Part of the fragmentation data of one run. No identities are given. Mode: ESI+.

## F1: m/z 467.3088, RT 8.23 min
BEGIN PEAKS
89.0602[4]
309.2790[8]
465.2334[4]
467.3084[100]
END PEAKS

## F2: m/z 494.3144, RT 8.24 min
BEGIN PEAKS
309.2797[2]
494.3141[100]
END PEAKS

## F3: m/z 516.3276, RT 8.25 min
BEGIN PEAKS
89.0587[2]
128.9574[4]
309.2820[3]
516.3266[100]
END PEAKS

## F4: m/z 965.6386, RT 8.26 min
BEGIN PEAKS
226.9509[1]
309.2824[1]
310.2844[1]
420.9061[1]
965.6387[100]
END PEAKS

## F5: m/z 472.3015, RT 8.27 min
BEGIN PEAKS
140.0702[4]
200.9539[6]
472.3015[100]
END PEAKS

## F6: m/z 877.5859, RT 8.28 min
BEGIN PEAKS
877.5865[100]
END PEAKS

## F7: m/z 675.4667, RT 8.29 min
BEGIN PEAKS
200.9513[34]
216.9236[3]
226.9519[10]
336.9250[7]
642.4142[3]
672.4395[24]
672.9354[25]
673.4403[10]
675.4655[100]
END PEAKS

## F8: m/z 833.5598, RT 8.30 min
BEGIN PEAKS
833.5600[100]
END PEAKS

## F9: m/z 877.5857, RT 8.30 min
BEGIN PEAKS
875.5467[1]
877.5861[100]
END PEAKS

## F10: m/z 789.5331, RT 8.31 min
BEGIN PEAKS
789.5336[100]
END PEAKS

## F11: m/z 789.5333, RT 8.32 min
BEGIN PEAKS
789.5335[100]
END PEAKS

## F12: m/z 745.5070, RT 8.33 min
BEGIN PEAKS
745.5070[100]
END PEAKS

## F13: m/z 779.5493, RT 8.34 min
BEGIN PEAKS
133.0872[3]
140.0701[2]
174.9532[2]
200.9511[4]
226.9514[6]
242.9426[2]
307.2664[3]
309.2789[20]
310.2825[2]
310.9236[2]
368.8820[2]
370.8862[2]
401.3037[11]
402.3023[6]
743.4666[2]
754.1221[2]
754.4892[2]
755.1301[2]
776.4797[2]
776.9619[2]
777.4657[4]
779.5488[100]
END PEAKS

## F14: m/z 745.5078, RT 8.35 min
BEGIN PEAKS
745.5075[100]
END PEAKS

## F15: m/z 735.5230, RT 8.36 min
BEGIN PEAKS
200.9550[1]
226.9513[1]
307.2635[1]
309.2791[3]
732.4860[1]
735.5228[100]
END PEAKS

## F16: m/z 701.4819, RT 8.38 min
BEGIN PEAKS
226.9521[1]
309.2785[1]
699.4437[1]
701.4810[100]
END PEAKS

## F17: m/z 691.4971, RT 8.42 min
BEGIN PEAKS
158.9631[12]
200.9505[6]
216.9235[13]
226.9526[38]
307.2641[21]
420.8850[5]
688.4182[7]
688.9247[5]
689.4236[8]
689.4764[11]
689.9470[5]
691.4949[100]
END PEAKS

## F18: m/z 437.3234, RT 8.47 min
BEGIN PEAKS
435.3066[27]
437.3231[100]
END PEAKS

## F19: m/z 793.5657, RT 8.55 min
BEGIN PEAKS
158.9623[8]
200.9531[9]
218.9225[4]
226.9516[12]
791.4738[4]
791.5272[4]
793.5650[100]
END PEAKS

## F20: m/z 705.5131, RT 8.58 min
BEGIN PEAKS
158.9651[1]
200.9517[1]
226.9513[4]
362.9248[1]
671.4376[1]
702.4853[1]
705.5119[100]
END PEAKS

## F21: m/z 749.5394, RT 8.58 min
BEGIN PEAKS
90.9748[6]
174.9501[5]
200.9502[6]
216.9215[16]
218.9233[5]
226.9507[19]
410.8539[6]
412.8474[5]
420.8866[6]
437.1987[5]
478.8713[5]
729.4522[5]
746.4517[6]
746.5181[13]
747.4719[5]
747.5078[7]
749.5384[100]
END PEAKS

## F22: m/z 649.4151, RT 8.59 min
BEGIN PEAKS
158.9677[4]
200.9519[7]
226.9521[5]
615.4275[23]
616.4199[4]
645.8940[6]
646.4611[10]
649.4114[100]
END PEAKS

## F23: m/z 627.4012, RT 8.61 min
BEGIN PEAKS
158.9655[14]
216.9234[9]
226.9533[10]
312.2964[4]
542.0092[6]
624.0330[33]
624.8778[4]
625.0369[6]
625.3803[7]
627.3993[100]
END PEAKS

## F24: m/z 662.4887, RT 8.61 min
BEGIN PEAKS
90.9770[2]
200.9529[8]
226.9497[4]
627.3939[5]
627.8963[2]
628.4158[2]
660.4264[2]
662.4899[100]
END PEAKS

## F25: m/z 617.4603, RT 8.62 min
BEGIN PEAKS
200.9488[1]
216.9250[1]
269.9392[1]
289.9446[1]
331.9550[1]
351.9605[1]
393.9707[3]
395.9632[1]
413.9773[2]
415.9718[1]
455.9878[2]
457.9846[1]
475.9939[2]
477.9888[4]
540.0082[9]
558.0166[3]
583.3727[7]
583.8784[4]
584.3738[2]
614.3752[1]
617.4603[100]
END PEAKS

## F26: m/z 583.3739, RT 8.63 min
BEGIN PEAKS
174.9545[1]
200.9498[1]
311.2949[4]
312.2976[1]
583.3745[100]
END PEAKS

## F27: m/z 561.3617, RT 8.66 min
BEGIN PEAKS
90.9774[1]
158.9645[1]
226.9503[1]
311.2961[3]
312.2949[1]
559.1333[2]
559.3618[1]
559.5206[2]
561.3600[100]
END PEAKS

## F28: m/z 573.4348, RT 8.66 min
BEGIN PEAKS
128.9523[1]
184.8885[1]
539.3491[20]
539.8487[11]
540.3490[4]
540.8516[1]
571.3892[1]
573.4335[100]
END PEAKS

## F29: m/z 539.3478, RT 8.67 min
BEGIN PEAKS
64.9796[1]
200.9518[4]
311.2943[4]
343.2195[1]
539.3480[100]
END PEAKS

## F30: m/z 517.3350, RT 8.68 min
BEGIN PEAKS
311.2979[4]
312.3040[1]
517.3350[100]
END PEAKS

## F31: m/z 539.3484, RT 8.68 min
BEGIN PEAKS
184.8921[1]
200.9528[16]
256.2653[2]
282.2841[1]
311.2981[2]
336.9289[1]
539.3483[100]
END PEAKS

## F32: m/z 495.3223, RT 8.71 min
BEGIN PEAKS
90.9767[4]
158.9660[2]
184.8895[3]
226.9513[1]
311.2994[1]
493.2332[1]
495.3217[100]
END PEAKS

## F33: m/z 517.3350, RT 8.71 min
BEGIN PEAKS
184.8920[5]
517.3351[100]
END PEAKS

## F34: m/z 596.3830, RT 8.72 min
BEGIN PEAKS
158.9628[4]
200.9505[23]
226.9509[4]
596.3821[100]
END PEAKS

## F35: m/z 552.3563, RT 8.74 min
BEGIN PEAKS
216.9221[1]
337.3141[1]
338.3169[1]
550.6319[1]
552.3557[100]
END PEAKS

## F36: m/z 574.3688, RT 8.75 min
BEGIN PEAKS
90.9756[4]
184.8884[7]
242.8487[7]
574.3715[100]
END PEAKS

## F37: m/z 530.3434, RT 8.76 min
BEGIN PEAKS
64.9778[1]
90.9766[1]
200.9515[3]
242.8406[1]
337.3122[1]
338.3164[1]
530.3417[100]
END PEAKS

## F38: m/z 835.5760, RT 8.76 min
BEGIN PEAKS
226.9520[1]
833.5590[5]
835.5760[100]
END PEAKS

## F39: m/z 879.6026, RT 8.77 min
BEGIN PEAKS
158.9637[1]
200.9516[3]
216.9251[1]
226.9533[4]
336.9265[2]
400.9043[1]
404.9147[2]
410.8771[1]
472.9079[1]
536.8120[1]
540.8866[1]
808.1722[1]
818.5133[1]
853.1979[1]
876.5742[1]
877.5714[1]
879.6017[100]
END PEAKS

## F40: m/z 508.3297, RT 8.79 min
BEGIN PEAKS
244.8468[2]
256.2723[2]
283.2645[2]
337.3035[2]
505.3392[2]
508.3286[100]
END PEAKS

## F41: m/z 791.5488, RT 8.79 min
BEGIN PEAKS
789.5345[3]
791.5485[100]
END PEAKS

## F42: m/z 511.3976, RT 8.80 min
BEGIN PEAKS
90.9778[1]
256.2636[2]
508.3271[9]
508.8322[9]
509.3345[4]
509.8338[1]
511.3965[100]
END PEAKS

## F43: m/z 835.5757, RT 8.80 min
BEGIN PEAKS
158.9651[8]
200.9512[3]
226.9518[21]
362.9237[6]
404.9244[3]
430.9176[10]
498.9073[3]
833.5652[7]
835.5776[100]
END PEAKS

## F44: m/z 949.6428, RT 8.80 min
BEGIN PEAKS
158.9625[1]
200.9529[1]
226.9516[1]
336.9284[1]
338.3133[1]
949.6426[100]
END PEAKS

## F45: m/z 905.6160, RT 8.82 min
BEGIN PEAKS
226.9513[1]
903.5966[1]
905.6170[100]
END PEAKS

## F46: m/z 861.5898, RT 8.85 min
BEGIN PEAKS
158.9625[1]
226.9485[1]
859.5727[1]
861.5911[100]
END PEAKS

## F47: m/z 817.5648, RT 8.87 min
BEGIN PEAKS
158.9634[1]
226.9496[1]
817.5646[100]
END PEAKS

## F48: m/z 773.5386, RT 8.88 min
BEGIN PEAKS
226.9512[1]
773.5380[100]
END PEAKS

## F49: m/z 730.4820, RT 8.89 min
BEGIN PEAKS
320.8590[74]
710.1160[100]
727.4895[84]
728.4973[83]
END PEAKS

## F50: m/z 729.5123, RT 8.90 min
BEGIN PEAKS
320.8661[1]
729.5125[100]
END PEAKS

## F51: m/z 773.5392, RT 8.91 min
BEGIN PEAKS
158.9633[9]
174.9497[4]
226.9503[35]
230.9591[3]
294.8640[3]
307.2585[6]
310.9196[4]
362.8509[4]
362.9263[6]
436.7829[4]
749.4520[5]
749.8002[3]
754.4695[5]
755.1317[3]
769.4843[3]
769.8100[5]
773.5374[100]
END PEAKS

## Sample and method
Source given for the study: Marine Sediment
MS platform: impact
Study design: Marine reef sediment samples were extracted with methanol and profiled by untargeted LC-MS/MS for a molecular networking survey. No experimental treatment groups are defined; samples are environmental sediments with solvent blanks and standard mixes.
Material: marine reef sediment
Extract: 50% methanol
Method: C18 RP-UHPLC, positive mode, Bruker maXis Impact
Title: SEED Sediment Samples Dec 2018
